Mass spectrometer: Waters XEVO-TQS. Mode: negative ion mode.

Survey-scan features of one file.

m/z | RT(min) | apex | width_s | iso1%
216.680 | 0.71 | 2.1e6 | 18 | -
361.843 | 0.71 | 1.9e6 | 14 | -
337.127 | 0.71 | 1.3e6 | 16 | -
273.543 | 0.71 | 1.2e6 | 12 | -
274.952 | 0.71 | 1.0e6 | 12 | -
233.329 | 0.75 | 3.8e6 | 16 | -
174.863 | 0.75 | 3.2e6 | 24 | -
244.920 | 0.75 | 2.1e6 | 61 | -
162.440 | 0.75 | 2.0e6 | 45 | -
157.253 | 0.75 | 1.7e6 | 29 | -
113.192 | 0.75 | 1.6e6 | 33 | -
335.462 | 0.75 | 1.6e6 | 41 | -
203.040 | 0.75 | 1.5e6 | 22 | -
315.036 | 0.75 | 1.5e6 | 31 | -
310.938 | 0.75 | 1.5e6 | 43 | -
174.031 | 0.75 | 1.4e6 | 14 | -
286.862 | 0.75 | 1.2e6 | 43 | -
118.316 | 0.75 | 1.2e6 | 14 | -
313.756 | 0.75 | 7.8e5 | 16 | -
162.504 | 0.78 | 4.2e6 | 8 | -
174.671 | 0.78 | 2.9e6 | 14 | -
263.490 | 0.78 | 2.5e6 | 18 | -
95.004 | 0.78 | 2.5e6 | 20 | -
336.871 | 0.78 | 2.3e6 | 12 | -
172.302 | 0.78 | 2.3e6 | 12 | -
118.444 | 0.78 | 2.2e6 | 22 | -
235.058 | 0.78 | 2.0e6 | 55 | -
273.223 | 0.78 | 1.9e6 | 14 | -
58.306 | 0.78 | 1.8e6 | 10 | -
283.660 | 0.78 | 1.6e6 | 12 | -
202.976 | 0.78 | 1.4e6 | 37 | -
208.419 | 0.78 | 1.1e6 | 37 | -
173.391 | 0.82 | 4.7e6 | 14 | -
233.393 | 0.82 | 3.8e6 | 18 | -
292.753 | 0.82 | 3.3e6 | 16 | -
155.395 | 0.82 | 3.0e6 | 12 | -
219.626 | 0.82 | 2.7e6 | 16 | -
94.940 | 0.82 | 2.4e6 | 20 | -
273.991 | 0.82 | 2.3e6 | 20 | -
94.876 | 0.82 | 2.2e6 | 27 | -
245.240 | 0.82 | 2.1e6 | 14 | -
311.130 | 0.82 | 2.1e6 | 20 | -
217.000 | 0.82 | 2.0e6 | 24 | -
263.554 | 0.82 | 1.8e6 | 12 | -
234.546 | 0.82 | 1.7e6 | 27 | -
273.095 | 0.82 | 1.4e6 | 14 | -
62.149 | 0.82 | 1.4e6 | 14 | -
94.684 | 0.82 | 1.3e6 | 37 | -
292.369 | 0.82 | 8.4e5 | 14 | -
116.651 | 0.85 | 4.0e6 | 51 | -
174.607 | 0.85 | 3.1e6 | 14 | -
263.362 | 0.85 | 2.9e6 | 14 | -
292.497 | 0.85 | 2.8e6 | 14 | -
255.549 | 0.85 | 2.6e6 | 20 | -
195.292 | 0.85 | 2.5e6 | 37 | -
292.881 | 0.85 | 2.4e6 | 22 | -
94.812 | 0.85 | 2.4e6 | 16 | -
273.031 | 0.85 | 2.0e6 | 8 | -
233.521 | 0.85 | 1.9e6 | 12 | -
272.903 | 0.85 | 1.7e6 | 24 | -
61.765 | 0.85 | 1.5e6 | 16 | -
61.637 | 0.85 | 1.3e6 | 18 | -
99.935 | 0.85 | 1.0e6 | 27 | -
245.560 | 0.85 | 1.0e6 | 37 | -
94.748 | 0.88 | 3.8e6 | 14 | -
263.106 | 0.88 | 3.1e6 | 22 | -
213.478 | 0.88 | 3.0e6 | 16 | -
155.459 | 0.88 | 2.9e6 | 24 | -
235.122 | 0.88 | 2.6e6 | 16 | -
119.404 | 0.88 | 2.3e6 | 39 | -
272.967 | 0.88 | 2.1e6 | 18 | -
293.393 | 0.88 | 2.1e6 | 43 | -
220.010 | 0.88 | 1.9e6 | 6 | -
311.002 | 0.88 | 1.7e6 | 45 | -
183.188 | 0.88 | 1.3e6 | 14 | -
143.228 | 0.88 | 1.1e6 | 16 | -
220.522 | 0.88 | 8.8e5 | 12 | -
310.682 | 0.92 | 3.1e6 | 10 | -
293.265 | 0.92 | 2.4e6 | 20 | -
217.256 | 0.92 | 1.6e6 | 16 | -
182.676 | 0.92 | 1.5e6 | 37 | -
216.808 | 0.92 | 1.3e6 | 31 | -
311.258 | 0.92 | 1.1e6 | 20 | -
173.775 | 0.92 | 1.1e6 | 27 | -
262.529 | 0.92 | 1.1e6 | 10 | -
244.600 | 0.95 | 1.7e6 | 47 | -
195.484 | 0.95 | 1.2e6 | 29 | -
155.716 | 0.95 | 7.9e5 | 12 | -
292.945 | 0.99 | 3.2e6 | 31 | -
155.908 | 0.99 | 1.3e6 | 8 | -
220.202 | 1.02 | 1.5e6 | 12 | -
220.138 | 1.02 | 1.1e6 | 24 | -
232.561 | 1.05 | 3.9e6 | 18 | -
173.839 | 1.05 | 2.1e6 | 67 | -
255.421 | 1.05 | 1.8e6 | 45 | -
272.903 | 1.05 | 1.4e6 | 20 | -
94.556 | 1.05 | 1.2e6 | 29 | -
232.497 | 1.09 | 3.5e6 | 14 | -
194.523 | 1.09 | 3.0e6 | 18 | -
182.932 | 1.09 | 2.8e6 | 31 | -
